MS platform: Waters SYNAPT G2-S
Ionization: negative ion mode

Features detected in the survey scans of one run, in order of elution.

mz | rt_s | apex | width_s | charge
153.983 | 708 | 1.9e2 | 35 | -
223.012 | 708 | 1.8e2 | 101 | -
315.191 | 708 | 1.4e2 | 32 | -
613.358 | 711 | 2.3e2 | 52 | -
554.231 | 711 | 2.2e2 | 227 | -
201.999 | 711 | 2.2e2 | 93 | -
296.041 | 711 | 1.9e2 | 15 | -
666.020 | 711 | 1.9e2 | 20 | -
667.018 | 711 | 1.8e2 | 37 | -
354.200 | 711 | 1.8e2 | 21 | -
653.454 | 711 | 1.7e2 | 29 | -
158.902 | 711 | 1.7e2 | 35 | -
439.361 | 711 | 1.6e2 | 73 | -
369.167 | 711 | 1.4e2 | 47 | -
951.598 | 711 | 1.2e2 | 38 | -
503.296 | 711 | 1.2e2 | 38 | -
367.217 | 714 | 2.4e2 | 29 | -
725.457 | 714 | 2.2e2 | 180 | -
282.251 | 714 | 1.9e2 | 32 | -
468.198 | 714 | 1.2e2 | 52 | -
429.137 | 717 | 1.9e2 | 76 | -
1018.572 | 717 | 1.7e2 | 110 | -
469.263 | 717 | 1.6e2 | 49 | -
293.211 | 717 | 1.6e2 | 61 | -
223.124 | 717 | 1.5e2 | 29 | -
655.385 | 717 | 1.4e2 | 21 | -
189.064 | 717 | 1.4e2 | 17 | -
249.980 | 717 | 1.4e2 | 43 | -
287.221 | 720 | 1.6e2 | 52 | -
101.993 | 720 | 1.4e2 | 29 | -
395.376 | 723 | 2.3e2 | 58 | -
257.045 | 723 | 2.0e2 | 72 | -
519.348 | 723 | 1.9e2 | 41 | -
295.184 | 723 | 1.9e2 | 34 | -
473.284 | 723 | 1.6e2 | 70 | -
196.991 | 723 | 1.6e2 | 87 | -
212.916 | 723 | 1.6e2 | 41 | -
255.161 | 723 | 1.5e2 | 32 | -
260.109 | 723 | 1.5e2 | 29 | -
439.255 | 723 | 1.3e2 | 64 | -
383.133 | 723 | 1.3e2 | 32 | -
353.137 | 728 | 1.9e2 | 46 | -
211.139 | 728 | 1.9e2 | 44 | -
378.147 | 728 | 1.7e2 | 32 | -
599.343 | 728 | 1.6e2 | 23 | -
207.110 | 728 | 1.5e2 | 38 | -
489.253 | 728 | 1.5e2 | 32 | -
217.115 | 731 | 2.0e2 | 101 | -
209.100 | 731 | 1.9e2 | 66 | -
102.968 | 731 | 1.8e2 | 101 | -
223.033 | 731 | 1.7e2 | 46 | -
193.095 | 731 | 1.6e2 | 43 | -
527.296 | 731 | 1.2e2 | 29 | -
295.172 | 734 | 2.2e2 | 72 | -
257.178 | 734 | 1.6e2 | 46 | -
968.582 | 734 | 1.5e2 | 29 | -
297.167 | 737 | 1.9e2 | 113 | -
1031.488 | 737 | 1.9e2 | 99 | -
113.938 | 737 | 1.9e2 | 23 | -
263.131 | 737 | 1.8e2 | 44 | -
571.315 | 737 | 1.8e2 | 131 | -
431.175 | 737 | 1.6e2 | 21 | -
281.140 | 737 | 1.6e2 | 35 | -
253.085 | 737 | 1.6e2 | 58 | -
214.056 | 737 | 1.5e2 | 29 | -
397.145 | 737 | 1.5e2 | 41 | -
199.103 | 737 | 1.5e2 | 32 | -
220.151 | 737 | 1.2e2 | 15 | -
327.121 | 740 | 2.0e2 | 52 | -
183.014 | 740 | 1.8e2 | 21 | -
171.074 | 740 | 1.6e2 | 46 | -
627.093 | 740 | 1.6e2 | 38 | -
817.448 | 740 | 1.5e2 | 35 | -
154.024 | 740 | 1.4e2 | 26 | -
333.202 | 743 | 1.9e2 | 23 | -
440.168 | 743 | 1.8e2 | 26 | -
378.907 | 743 | 1.6e2 | 55 | -
517.364 | 743 | 1.5e2 | 15 | -
377.265 | 746 | 2.8e2 | 90 | -
323.119 | 746 | 2.2e2 | 90 | -
385.181 | 746 | 2.0e2 | 44 | -
395.304 | 746 | 1.8e2 | 43 | -
653.456 | 746 | 1.6e2 | 17 | -
453.376 | 746 | 1.5e2 | 35 | -
229.149 | 746 | 1.3e2 | 26 | -
1031.497 | 749 | 1.8e2 | 41 | -
384.151 | 749 | 1.8e2 | 26 | -
677.498 | 749 | 1.8e2 | 32 | -
274.981 | 749 | 1.7e2 | 72 | -
602.493 | 749 | 1.7e2 | 29 | -
157.940 | 749 | 1.6e2 | 44 | -
223.104 | 749 | 1.6e2 | 43 | -
244.988 | 749 | 1.5e2 | 206 | -
399.260 | 749 | 1.3e2 | 43 | -
544.283 | 749 | 1.2e2 | 55 | -
194.996 | 749 | 1.2e2 | 32 | -
93.046 | 752 | 2.2e2 | 64 | -
350.118 | 752 | 1.7e2 | 78 | -
197.027 | 752 | 1.6e2 | 61 | -
441.188 | 752 | 1.6e2 | 32 | -
313.198 | 752 | 1.3e2 | 43 | -
238.075 | 757 | 2.4e2 | 38 | -
180.074 | 757 | 1.7e2 | 26 | -
279.126 | 757 | 1.6e2 | 58 | -
951.590 | 757 | 1.5e2 | 23 | -
297.168 | 757 | 1.4e2 | 29 | -
290.060 | 757 | 1.3e2 | 23 | -
204.945 | 757 | 1.2e2 | 32 | -
115.000 | 760 | 2.1e2 | 163 | -
185.089 | 760 | 2.0e2 | 23 | -
266.007 | 760 | 1.8e2 | 49 | -
295.133 | 760 | 1.8e2 | 50 | -
236.911 | 760 | 1.7e2 | 41 | -
196.068 | 760 | 1.7e2 | 18 | -
199.032 | 760 | 1.6e2 | 90 | -
197.161 | 760 | 1.2e2 | 26 | -
209.089 | 763 | 2.0e2 | 24 | -
253.079 | 763 | 1.8e2 | 43 | -
514.298 | 763 | 1.7e2 | 127 | -
213.119 | 763 | 1.4e2 | 43 | -
415.303 | 763 | 1.4e2 | 43 | -
182.882 | 763 | 1.3e2 | 35 | -
337.181 | 766 | 2.2e2 | 29 | -
154.072 | 766 | 2.1e2 | 41 | -
129.028 | 766 | 2.0e2 | 119 | -
263.132 | 766 | 1.5e2 | 23 | -
161.901 | 766 | 1.4e2 | 23 | -
616.316 | 766 | 1.3e2 | 29 | -
255.162 | 766 | 1.2e2 | 18 | -
363.208 | 772 | 2.2e2 | 29 | -
292.984 | 772 | 2.0e2 | 21 | -
405.177 | 772 | 2.0e2 | 18 | -
130.994 | 772 | 1.9e2 | 26 | -
287.184 | 772 | 1.3e2 | 21 | -
118.977 | 772 | 1.3e2 | 15 | -
210.046 | 775 | 1.9e2 | 98 | -
176.968 | 775 | 1.7e2 | 64 | -
164.904 | 775 | 1.4e2 | 32 | -
365.194 | 778 | 2.4e2 | 44 | -
313.100 | 778 | 2.3e2 | 148 | -
387.274 | 778 | 1.7e2 | 78 | -
367.277 | 778 | 1.7e2 | 26 | -
158.902 | 778 | 1.3e2 | 34 | -
469.263 | 781 | 1.8e2 | 46 | -
136.994 | 781 | 1.8e2 | 20 | -
377.150 | 781 | 1.6e2 | 26 | -
327.259 | 781 | 1.5e2 | 40 | -
166.934 | 786 | 2.5e2 | 87 | -
554.232 | 786 | 1.8e2 | 38 | -
497.310 | 786 | 1.6e2 | 49 | -
285.131 | 786 | 1.2e2 | 46 | -
161.903 | 789 | 1.6e2 | 26 | -
381.362 | 789 | 1.4e2 | 26 | -
185.089 | 789 | 1.4e2 | 17 | -
181.024 | 789 | 1.4e2 | 26 | -
153.982 | 792 | 2.1e2 | 73 | -
211.140 | 792 | 2.0e2 | 41 | -
167.115 | 792 | 1.8e2 | 241 | -
171.991 | 792 | 1.7e2 | 49 | -
258.054 | 795 | 2.8e2 | 244 | -
666.019 | 795 | 2.4e2 | 61 | -
440.170 | 795 | 2.2e2 | 24 | -
199.104 | 795 | 1.7e2 | 17 | -
469.137 | 795 | 1.7e2 | 29 | -
341.136 | 798 | 2.1e2 | 32 | -
214.056 | 798 | 1.7e2 | 23 | -
171.075 | 798 | 1.5e2 | 29 | -
328.179 | 804 | 2.8e2 | 32 | -
394.162 | 804 | 2.7e2 | 44 | -
485.256 | 804 | 2.5e2 | 87 | -
310.145 | 804 | 2.3e2 | 81 | -
267.233 | 807 | 2.8e2 | 29 | -
461.138 | 807 | 2.4e2 | 159 | -
298.954 | 807 | 2.4e2 | 29 | -
410.147 | 807 | 2.4e2 | 107 | -
489.281 | 807 | 2.1e2 | 38 | -
285.242 | 810 | 2.8e2 | 78 | -
712.558 | 810 | 2.7e2 | 20 | -
237.116 | 810 | 2.7e2 | 78 | -
209.086 | 810 | 2.1e2 | 35 | -
287.185 | 815 | 2.8e2 | 119 | -
295.187 | 815 | 2.6e2 | 43 | -
433.316 | 815 | 2.4e2 | 38 | -
251.097 | 815 | 2.3e2 | 119 | -
354.196 | 815 | 2.2e2 | 44 | -
429.270 | 815 | 2.2e2 | 41 | -
569.304 | 818 | 2.8e2 | 50 | -
237.082 | 818 | 2.7e2 | 41 | -
339.247 | 818 | 2.6e2 | 41 | -
179.045 | 818 | 2.4e2 | 44 | -
323.161 | 818 | 2.3e2 | 134 | -
113.938 | 818 | 2.2e2 | 41 | -
489.252 | 818 | 2.2e2 | 52 | -
353.154 | 818 | 2.2e2 | 67 | -
160.985 | 818 | 2.1e2 | 35 | -
384.151 | 818 | 2.0e2 | 14 | -
409.263 | 818 | 1.9e2 | 23 | -
257.213 | 821 | 2.7e2 | 49 | -
380.261 | 821 | 2.4e2 | 67 | -
341.263 | 821 | 2.4e2 | 47 | -
297.168 | 821 | 2.4e2 | 44 | -
383.133 | 821 | 2.3e2 | 20 | -
697.438 | 821 | 2.3e2 | 23 | -
506.312 | 821 | 2.3e2 | 35 | -
337.177 | 821 | 2.3e2 | 61 | -
409.391 | 821 | 2.2e2 | 26 | -
459.307 | 821 | 2.1e2 | 21 | -
735.485 | 821 | 2.1e2 | 23 | -
249.189 | 821 | 2.1e2 | 26 | -
777.482 | 821 | 1.9e2 | 17 | -
469.263 | 824 | 2.8e2 | 29 | -
726.334 | 824 | 2.8e2 | 49 | -
498.283 | 824 | 2.7e2 | 35 | -
327.212 | 824 | 2.7e2 | 52 | -
299.148 | 824 | 2.7e2 | 21 | -
355.313 | 824 | 2.6e2 | 24 | -
822.564 | 824 | 2.6e2 | 12 | -
342.194 | 824 | 2.5e2 | 58 | -
136.902 | 824 | 2.5e2 | 26 | -
653.420 | 824 | 2.4e2 | 32 | -
349.234 | 824 | 2.4e2 | 47 | -
193.095 | 824 | 2.4e2 | 24 | -
151.049 | 824 | 2.3e2 | 93 | -
309.202 | 824 | 2.3e2 | 32 | -
655.396 | 824 | 2.3e2 | 23 | -
293.210 | 824 | 2.3e2 | 40 | -
281.139 | 824 | 2.1e2 | 75 | -
225.154 | 827 | 2.8e2 | 87 | -
367.204 | 827 | 2.5e2 | 53 | -
569.336 | 827 | 2.4e2 | 35 | -
165.029 | 827 | 2.2e2 | 75 | -
600.342 | 827 | 2.1e2 | 41 | -
323.217 | 827 | 2.1e2 | 64 | -
660.355 | 830 | 2.9e2 | 40 | -
625.427 | 830 | 2.8e2 | 32 | -
725.530 | 830 | 2.6e2 | 35 | -
167.115 | 830 | 2.5e2 | 40 | -
398.217 | 830 | 2.4e2 | 44 | -
328.176 | 830 | 2.4e2 | 15 | -
599.343 | 830 | 2.3e2 | 72 | -
489.258 | 830 | 2.1e2 | 26 | -
250.148 | 833 | 2.9e2 | 95 | -
712.555 | 833 | 2.8e2 | 38 | -
707.499 | 833 | 2.8e2 | 47 | -
481.275 | 833 | 2.8e2 | 52 | -
93.047 | 833 | 2.6e2 | 44 | -
721.510 | 833 | 2.6e2 | 49 | -
399.263 | 833 | 2.6e2 | 29 | -
146.995 | 833 | 2.4e2 | 113 | -
725.457 | 833 | 2.0e2 | 55 | -
461.274 | 836 | 2.6e2 | 41 | -
212.984 | 836 | 2.4e2 | 52 | -
612.555 | 839 | 2.5e2 | 26 | -
588.440 | 839 | 2.5e2 | 23 | -
475.286 | 839 | 2.2e2 | 20 | -
201.119 | 844 | 2.7e2 | 280 | -
426.351 | 844 | 2.2e2 | 23 | -
207.111 | 844 | 2.2e2 | 32 | -
654.548 | 847 | 2.8e2 | 20 | -
694.488 | 847 | 2.2e2 | 38 | -
752.549 | 850 | 2.8e2 | 12 | -
501.441 | 850 | 2.7e2 | 18 | -
571.464 | 850 | 2.7e2 | 61 | -
809.561 | 853 | 2.9e2 | 43 | -
482.406 | 853 | 2.8e2 | 58 | -
467.426 | 853 | 2.5e2 | 32 | -
537.458 | 853 | 2.4e2 | 44 | -
245.986 | 853 | 2.4e2 | 40 | -
337.160 | 853 | 2.1e2 | 35 | -
269.139 | 856 | 2.7e2 | 110 | -
165.038 | 856 | 2.4e2 | 38 | -
955.573 | 859 | 2.6e2 | 35 | -
837.560 | 859 | 1.8e2 | 26 | -
753.492 | 862 | 2.8e2 | 55 | -
237.152 | 862 | 2.6e2 | 26 | -
718.542 | 862 | 2.4e2 | 29 | -
152.045 | 862 | 2.2e2 | 26 | -
409.390 | 862 | 2.0e2 | 38 | -
239.070 | 865 | 2.9e2 | 124 | -
719.515 | 865 | 2.8e2 | 67 | -
503.314 | 865 | 2.7e2 | 84 | -
683.378 | 865 | 2.6e2 | 26 | -
653.541 | 868 | 2.8e2 | 61 | -
790.557 | 868 | 2.8e2 | 44 | -
967.581 | 868 | 1.8e2 | 17 | -
761.560 | 873 | 1.9e2 | 20 | -
656.532 | 876 | 2.8e2 | 37 | -
987.633 | 876 | 2.8e2 | 23 | -
749.540 | 876 | 2.5e2 | 49 | -
259.037 | 876 | 2.4e2 | 38 | -
178.986 | 879 | 2.6e2 | 78 | -
713.560 | 879 | 2.5e2 | 35 | -
796.539 | 879 | 2.1e2 | 41 | -
84.950 | 882 | 2.7e2 | 29 | -
131.003 | 882 | 2.7e2 | 44 | -
717.548 | 882 | 2.4e2 | 26 | -
227.169 | 882 | 2.3e2 | 49 | -
113.938 | 882 | 2.3e2 | 29 | -
733.533 | 882 | 2.3e2 | 32 | -
262.075 | 885 | 2.2e2 | 26 | -
243.182 | 885 | 2.0e2 | 29 | -
310.145 | 888 | 2.3e2 | 49 | -
955.571 | 891 | 2.6e2 | 32 | -
272.231 | 891 | 2.4e2 | 26 | -
780.574 | 894 | 2.9e2 | 32 | -
171.111 | 894 | 2.7e2 | 26 | -
100.937 | 894 | 2.5e2 | 32 | -
1065.559 | 897 | 1.9e2 | 20 | -
533.361 | 902 | 2.8e2 | 32 | -
797.535 | 905 | 2.3e2 | 55 | -
360.964 | 905 | 2.0e2 | 40 | -
166.933 | 908 | 2.1e2 | 55 | -
397.147 | 911 | 2.7e2 | 64 | -
487.276 | 911 | 2.7e2 | 20 | -
215.170 | 911 | 2.6e2 | 73 | -
792.430 | 914 | 2.2e2 | 26 | -
369.165 | 917 | 2.7e2 | 52 | -
168.038 | 917 | 2.2e2 | 29 | -
144.933 | 917 | 2.0e2 | 24 | -
308.913 | 920 | 2.5e2 | 20 | -
717.519 | 923 | 2.5e2 | 58 | -
157.910 | 923 | 2.4e2 | 29 | -
796.536 | 923 | 2.4e2 | 55 | -
295.153 | 923 | 2.3e2 | 20 | -
196.068 | 923 | 2.0e2 | 35 | -
267.125 | 926 | 2.9e2 | 29 | -
616.313 | 926 | 2.8e2 | 32 | -
146.994 | 926 | 2.7e2 | 35 | -
247.811 | 926 | 2.2e2 | 32 | -
174.010 | 926 | 2.0e2 | 23 | -
471.311 | 931 | 2.8e2 | 26 | -
251.132 | 931 | 2.6e2 | 55 | -
394.163 | 931 | 2.2e2 | 17 | -
832.594 | 931 | 2.2e2 | 35 | -
258.053 | 934 | 2.7e2 | 75 | -
287.066 | 934 | 2.6e2 | 49 | -
245.087 | 934 | 2.6e2 | 29 | -
284.266 | 934 | 2.5e2 | 38 | -
517.167 | 937 | 2.6e2 | 43 | -
806.661 | 937 | 2.5e2 | 15 | -
565.289 | 937 | 2.0e2 | 23 | -
349.232 | 940 | 2.2e2 | 29 | -
862.682 | 940 | 2.0e2 | 15 | -
880.593 | 943 | 2.6e2 | 55 | -
265.951 | 943 | 2.5e2 | 37 | -
263.131 | 943 | 2.5e2 | 67 | -
162.991 | 943 | 2.3e2 | 18 | -
792.432 | 946 | 2.8e2 | 58 | -
693.483 | 946 | 2.5e2 | 26 | -
131.003 | 946 | 2.4e2 | 17 | -
851.684 | 946 | 2.2e2 | 15 | -
839.685 | 949 | 2.0e2 | 20 | -
481.309 | 952 | 2.5e2 | 55 | -
397.147 | 952 | 2.4e2 | 15 | -
293.142 | 952 | 2.3e2 | 32 | -
463.288 | 952 | 2.2e2 | 35 | -
273.961 | 955 | 2.4e2 | 35 | -
956.576 | 959 | 2.6e2 | 61 | -
212.984 | 959 | 2.3e2 | 23 | -
499.340 | 959 | 2.1e2 | 23 | -
367.221 | 963 | 2.8e2 | 73 | -
171.074 | 963 | 2.6e2 | 29 | -
571.315 | 966 | 2.8e2 | 55 | -
209.160 | 966 | 2.8e2 | 159 | -
146.994 | 966 | 2.8e2 | 49 | -
171.056 | 966 | 2.7e2 | 32 | -
365.188 | 966 | 2.3e2 | 23 | -
527.285 | 969 | 2.8e2 | 61 | -
274.961 | 969 | 2.8e2 | 73 | -
411.368 | 969 | 2.5e2 | 26 | -
232.918 | 969 | 2.4e2 | 18 | -
772.426 | 969 | 2.4e2 | 69 | -
327.257 | 969 | 2.1e2 | 29 | -
610.524 | 972 | 2.8e2 | 50 | -
323.158 | 972 | 2.8e2 | 29 | -
249.033 | 972 | 2.3e2 | 20 | -
210.082 | 975 | 2.4e2 | 18 | -
267.123 | 975 | 2.2e2 | 32 | -
209.087 | 981 | 2.8e2 | 64 | -
954.743 | 981 | 2.7e2 | 17 | -
876.729 | 981 | 2.7e2 | 23 | -
413.220 | 981 | 2.7e2 | 139 | -
741.442 | 981 | 2.4e2 | 43 | -
761.557 | 981 | 2.4e2 | 61 | -
131.003 | 981 | 2.3e2 | 20 | -
906.738 | 981 | 2.0e2 | 26 | -
730.386 | 981 | 2.0e2 | 46 | -
295.187 | 984 | 2.8e2 | 20 | -
257.176 | 984 | 2.6e2 | 20 | -
489.280 | 984 | 2.2e2 | 32 | -
411.308 | 988 | 2.8e2 | 35 | -
296.948 | 988 | 2.7e2 | 67 | -
174.010 | 988 | 2.7e2 | 35 | -
209.109 | 988 | 2.6e2 | 49 | -
569.302 | 988 | 2.5e2 | 73 | -
980.594 | 988 | 2.4e2 | 63 | -
226.805 | 988 | 2.3e2 | 32 | -
113.999 | 988 | 2.1e2 | 37 | -
290.140 | 991 | 2.7e2 | 101 | -
243.182 | 991 | 2.6e2 | 58 | -
